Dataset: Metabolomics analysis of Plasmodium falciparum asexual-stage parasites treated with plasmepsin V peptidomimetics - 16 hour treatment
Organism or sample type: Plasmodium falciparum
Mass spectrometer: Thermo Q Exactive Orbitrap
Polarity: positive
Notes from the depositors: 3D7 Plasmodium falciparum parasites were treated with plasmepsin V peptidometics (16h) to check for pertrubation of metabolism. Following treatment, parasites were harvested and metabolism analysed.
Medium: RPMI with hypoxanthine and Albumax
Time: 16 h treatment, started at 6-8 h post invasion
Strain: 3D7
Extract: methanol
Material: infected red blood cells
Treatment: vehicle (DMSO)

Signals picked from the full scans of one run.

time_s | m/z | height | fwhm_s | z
501 | 453.237 | 5.7e4 | 7 | -
501 | 176.037 | 5.2e4 | 12 | -
501 | 128.972 | 5.0e4 | 9 | -
501 | 227.218 | 4.8e4 | 9 | -
501 | 148.039 | 4.4e4 | 8 | -
501 | 196.105 | 3.8e4 | 8 | -
501 | 185.117 | 3.7e4 | 8 | -
501 | 675.338 | 3.7e4 | 12 | -
502 | 906.774 | 1.0e5 | 56 | -
503 | 843.299 | 6.2e4 | 7 | -
503 | 227.152 | 5.7e4 | 25 | -
503 | 759.819 | 4.6e4 | 6 | -
503 | 539.846 | 4.2e4 | 9 | -
504 | 180.065 | 4.4e5 | 12 | 1
504 | 114.091 | 8.1e4 | 112 | -
504 | 365.126 | 8.0e4 | 18 | -
504 | 340.190 | 7.6e4 | 9 | -
504 | 128.937 | 6.3e4 | 9 | -
504 | 227.137 | 5.9e4 | 9 | -
504 | 760.790 | 5.2e4 | 7 | -
504 | 183.077 | 4.2e4 | 7 | -
504 | 132.964 | 4.1e4 | 14 | -
504 | 874.301 | 3.9e4 | 18 | -
504 | 163.075 | 3.9e4 | 15 | -
504 | 928.753 | 3.8e4 | 10 | -
504 | 373.231 | 3.8e4 | 7 | -
505 | 276.180 | 1.9e5 | 12 | 1
505 | 873.800 | 1.3e5 | 28 | -
505 | 340.302 | 8.9e4 | 19 | -
505 | 801.311 | 6.1e4 | 30 | -
505 | 611.867 | 4.7e4 | 7 | -
506 | 862.810 | 1.3e5 | 81 | -
506 | 559.856 | 7.6e4 | 15 | -
506 | 581.835 | 5.6e4 | 6 | -
507 | 1136.740 | 1.4e5 | 113 | -
507 | 305.124 | 6.4e4 | 9 | -
507 | 342.265 | 4.8e4 | 6 | -
508 | 134.027 | 2.0e5 | 16 | -
508 | 999.774 | 1.1e5 | 49 | -
508 | 864.783 | 6.4e4 | 28 | -
508 | 257.150 | 5.1e4 | 8 | -
508 | 314.280 | 5.1e4 | 11 | -
509 | 895.783 | 9.6e4 | 7 | -
509 | 734.567 | 3.9e4 | 10 | -
510 | 517.866 | 5.1e4 | 9 | -
510 | 1200.712 | 4.4e4 | 14 | -
510 | 1011.762 | 4.3e4 | 4 | -
511 | 717.830 | 6.1e4 | 10 | -
511 | 927.783 | 4.3e4 | 11 | -
512 | 214.143 | 4.6e4 | 12 | -
512 | 424.278 | 3.7e4 | 11 | -
513 | 242.099 | 4.5e5 | 14 | 1
513 | 268.103 | 3.1e5 | 16 | -
513 | 302.116 | 2.3e5 | 13 | 1
513 | 383.216 | 8.0e4 | 29 | -
513 | 251.164 | 7.3e4 | 12 | -
513 | 413.789 | 7.1e4 | 5 | -
513 | 235.080 | 6.7e4 | 4 | -
513 | 363.243 | 5.6e4 | 7 | -
513 | 916.291 | 5.0e4 | 9 | -
513 | 317.172 | 4.9e4 | 9 | -
513 | 156.077 | 4.4e4 | 6 | -
513 | 969.273 | 4.3e4 | 6 | -
513 | 207.124 | 4.1e4 | 6 | -
513 | 169.949 | 4.1e4 | 10 | -
513 | 159.117 | 3.9e4 | 7 | -
513 | 528.854 | 3.9e4 | 30 | -
513 | 664.346 | 3.9e4 | 9 | -
513 | 123.055 | 3.7e4 | 9 | -
513 | 180.102 | 3.7e4 | 20 | -
514 | 957.782 | 1.0e5 | 32 | -
514 | 128.943 | 6.1e4 | 33 | -
514 | 158.154 | 5.3e4 | 20 | -
514 | 190.050 | 5.3e4 | 11 | -
514 | 717.329 | 5.0e4 | 21 | -
514 | 1262.711 | 4.6e4 | 6 | -
514 | 528.889 | 4.3e4 | 9 | -
514 | 854.291 | 4.2e4 | 10 | -
514 | 130.086 | 3.7e4 | 22 | -
514 | 1220.720 | 1.1e5 | 18 | -
514 | 128.970 | 6.1e4 | 3 | -
514 | 227.212 | 4.6e4 | 7 | -
515 | 193.142 | 4.4e4 | 9 | -
516 | 245.095 | 5.3e4 | 8 | -
517 | 199.169 | 5.5e4 | 9 | -
517 | 340.191 | 4.9e4 | 9 | -
517 | 340.339 | 4.7e4 | 6 | -
517 | 227.138 | 4.1e4 | 9 | -
517 | 160.133 | 4.0e4 | 9 | -
517 | 387.248 | 3.9e4 | 16 | -
518 | 302.149 | 2.0e5 | 30 | 1
518 | 251.069 | 5.6e4 | 11 | -
518 | 695.850 | 3.9e4 | 9 | -
518 | 235.136 | 3.9e4 | 25 | -
519 | 128.963 | 5.9e4 | 12 | -
519 | 928.754 | 4.7e4 | 13 | -
519 | 239.113 | 4.3e4 | 9 | -
519 | 1116.733 | 4.3e4 | 18 | -
520 | 95.060 | 4.1e4 | 12 | -
521 | 698.790 | 7.2e4 | 13 | -
